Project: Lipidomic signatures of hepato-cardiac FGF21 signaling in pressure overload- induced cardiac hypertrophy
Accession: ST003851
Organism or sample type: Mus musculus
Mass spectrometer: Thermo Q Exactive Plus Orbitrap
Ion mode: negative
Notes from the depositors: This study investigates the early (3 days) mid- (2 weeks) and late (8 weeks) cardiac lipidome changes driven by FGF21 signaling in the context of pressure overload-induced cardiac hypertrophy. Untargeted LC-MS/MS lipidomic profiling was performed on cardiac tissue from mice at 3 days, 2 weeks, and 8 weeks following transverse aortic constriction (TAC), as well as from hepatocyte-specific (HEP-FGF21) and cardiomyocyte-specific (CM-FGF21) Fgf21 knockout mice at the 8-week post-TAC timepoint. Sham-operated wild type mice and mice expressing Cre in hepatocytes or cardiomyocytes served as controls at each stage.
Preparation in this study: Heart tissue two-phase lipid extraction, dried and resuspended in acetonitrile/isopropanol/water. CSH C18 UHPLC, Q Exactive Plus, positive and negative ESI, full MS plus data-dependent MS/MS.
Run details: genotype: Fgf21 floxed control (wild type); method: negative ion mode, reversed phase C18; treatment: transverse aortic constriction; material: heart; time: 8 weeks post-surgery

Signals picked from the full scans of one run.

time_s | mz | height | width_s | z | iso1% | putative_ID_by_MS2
28 | 199.8501 | 7.6e5 | 4 | - | - |
31 | 180.8583 | 3.2e6 | 7 | - | - |
31 | 182.0117 | 2.4e6 | 4 | - | - |
31 | 178.8575 | 2.3e6 | 7 | - | - |
31 | 177.8588 | 2.1e6 | 7 | - | - |
31 | 174.8597 | 2.0e6 | 7 | - | - |
31 | 212.8485 | 1.9e6 | 9 | - | - |
31 | 179.8589 | 1.3e6 | 9 | - | - |
31 | 176.8579 | 1.3e6 | 7 | - | - |
31 | 182.8603 | 1.2e6 | 7 | - | - |
31 | 209.8489 | 1.2e6 | 9 | - | - |
31 | 206.8498 | 1.0e6 | 9 | - | - |
31 | 214.8505 | 7.8e5 | 9 | - | - |
31 | 150.8882 | 7.3e5 | 5 | - | - |
31 | 211.8491 | 6.6e5 | 9 | - | - |
31 | 180.8551 | 6.4e5 | 7 | - | - |
31 | 179.8559 | 6.1e5 | 9 | - | - |
31 | 184.8575 | 4.7e5 | 11 | - | - |
33 | 158.9742 | 3.9e6 | 12 | - | - |
33 | 208.9840 | 6.4e5 | 8 | - | - |
35 | 204.9394 | 5.8e5 | 15 | - | - |
37 | 160.8914 | 9.4e5 | 11 | - | - |
37 | 187.0964 | 5.8e5 | 8 | - | - |
37 | 171.0651 | 5.7e5 | 6 | - | - |
37 | 164.8942 | 5.4e5 | 8 | - | - |
39 | 158.9771 | 3.4e6 | 8 | 1 | 12 |
39 | 159.8926 | 9.9e5 | 24 | - | - |
39 | 188.8865 | 7.8e5 | 39 | - | - |
39 | 346.0560 | 7.7e5 | 14 | 1 | 12 |
39 | 187.8877 | 7.0e5 | 24 | - | - |
39 | 161.8843 | 6.8e5 | 10 | - | - |
39 | 222.8776 | 4.7e5 | 34 | - | - |
41 | 225.1238 | 6.4e7 | 7 | 1 | 12 | C11H17N2O3-
41 | 190.8873 | 1.2e6 | 41 | - | - |
41 | 272.9591 | 1.1e6 | 7 | 1 | 22 |
41 | 184.8887 | 7.0e5 | 23 | - | - |
41 | 159.9743 | 5.1e5 | 17 | - | - |
41 | 189.8879 | 4.7e5 | 12 | - | - |
41 | 159.8836 | 4.4e5 | 22 | - | - |
41 | 226.1212 | 4.2e5 | 5 | - | - |
43 | 242.9055 | 1.4e6 | 37 | - | - |
43 | 199.8501 | 8.0e5 | 24 | - | - |
43 | 201.8581 | 6.6e5 | 35 | - | - |
44 | 200.8579 | 2.8e6 | 35 | - | - |
44 | 265.1479 | 9.4e5 | 6 | - | - |
45 | 293.1759 | 5.7e7 | 4 | 1 | 18 |
45 | 236.1049 | 1.3e7 | 4 | 1 | 14 |
45 | 221.1540 | 7.5e6 | 4 | 1 | 16 | C14H21O2-
45 | 239.1284 | 2.6e6 | 4 | - | - |
45 | 195.1380 | 2.5e6 | 4 | - | - |
45 | 297.1528 | 2.3e6 | 4 | 1 | 15 |
45 | 393.1016 | 1.5e6 | 3 | - | - |
45 | 409.0962 | 1.2e6 | 3 | - | - |
45 | 309.1709 | 1.1e6 | 4 | - | - |
45 | 220.1463 | 9.3e5 | 3 | - | - |
45 | 431.1842 | 5.2e5 | 3 | - | - |
48 | 160.8914 | 6.5e5 | 13 | - | - |
48 | 311.1689 | 3.2e6 | 5 | 1 | 19 |
48 | 246.8235 | 8.5e5 | 33 | - | - |
48 | 311.1639 | 4.5e5 | 4 | 1 | 15 |
51 | 244.8227 | 6.3e5 | 20 | - | - |
51 | 336.8561 | 5.2e5 | 19 | - | - |
51 | 243.8239 | 5.6e5 | 19 | - | - |
52 | 295.2280 | 9.6e5 | 4 | 1 | 19 |
52 | 484.3281 | 4.9e5 | 4 | 1 | 24 |
55 | 612.3310 | 1.5e7 | 5 | 1 | 33 | LPC 22:6, C30H50NO7P [M+HCOO]-
55 | 325.1846 | 3.4e6 | 6 | 1 | 21 |
56 | 508.2679 | 1.2e7 | 5 | 1 | 24 |
57 | 524.2782 | 1.1e7 | 5 | 1 | 28 | LPE 22:6, C27H44NO7P [M-H]-
58 | 588.3310 | 3.4e6 | 5 | 1 | 32 | LPC 20:4, C28H50NO7P [M+HCOO]-
58 | 271.2280 | 4.2e5 | 4 | - | - |
58 | 538.3152 | 5.1e5 | 5 | 1 | 29 |
59 | 564.3307 | 1.5e7 | 6 | 1 | 29 | LPC 18:2, C26H50NO7P [M+HCOO]-
59 | 552.2736 | 6.8e5 | 4 | 1 | 27 |
59 | 614.3468 | 5.4e5 | 4 | 1 | 31 | LPC 22:5, C30H52NO7P [M+HCOO]-
60 | 500.2785 | 1.2e6 | 3 | 1 | 25 |
60 | 199.8501 | 5.9e5 | 4 | - | - |
61 | 339.2002 | 2.1e6 | 6 | 1 | 17 |
62 | 476.2783 | 1.2e6 | 4 | 1 | 26 | LPE 18:2, C23H44NO7P [M-H]-
62 | 297.2436 | 5.0e5 | 4 | 1 | 17 |
62 | 279.2330 | 7.7e5 | 3 | 1 | 16 |
64 | 590.3467 | 8.1e5 | 7 | 1 | 35 | LPC 20:3, C28H52NO7P [M+HCOO]-
64 | 156.8935 | 4.8e5 | 8 | - | - |
65 | 199.8501 | 8.1e5 | 9 | - | - |
65 | 243.8991 | 4.9e5 | 14 | 1 | 15 |
69 | 464.2778 | 2.5e7 | 4 | 1 | 23 |
70 | 156.8935 | 5.5e5 | 8 | - | - |
71 | 184.8886 | 4.2e5 | 14 | - | - |
72 | 473.2824 | 4.5e5 | 5 | 1 | 30 |
72 | 274.1450 | 4.4e5 | 5 | 1 | 16 |
74 | 540.3304 | 6.6e7 | 5 | 1 | 27 |
74 | 480.3096 | 1.9e6 | 5 | 1 | 21 |
74 | 1035.6636 | 1.5e6 | 4 | 1 | 57 |
74 | 255.2328 | 5.7e5 | 5 | 1 | 18 |
74 | 859.5877 | 4.1e5 | 7 | 1 | 58 |
77 | 566.3465 | 5.1e6 | 9 | 1 | 29 | LPC 18:1, C26H52NO7P [M+HCOO]-
77 | 452.2786 | 3.4e6 | 5 | 1 | 22 | LPE 16:0, C21H44NO7P [M-H]-
77 | 281.2487 | 4.6e5 | 5 | 1 | 21 |
81 | 478.2941 | 7.1e5 | 4 | 1 | 23 | LPE 18:1, C23H46NO7P [M-H]-
82 | 156.8936 | 4.8e5 | 24 | - | - |
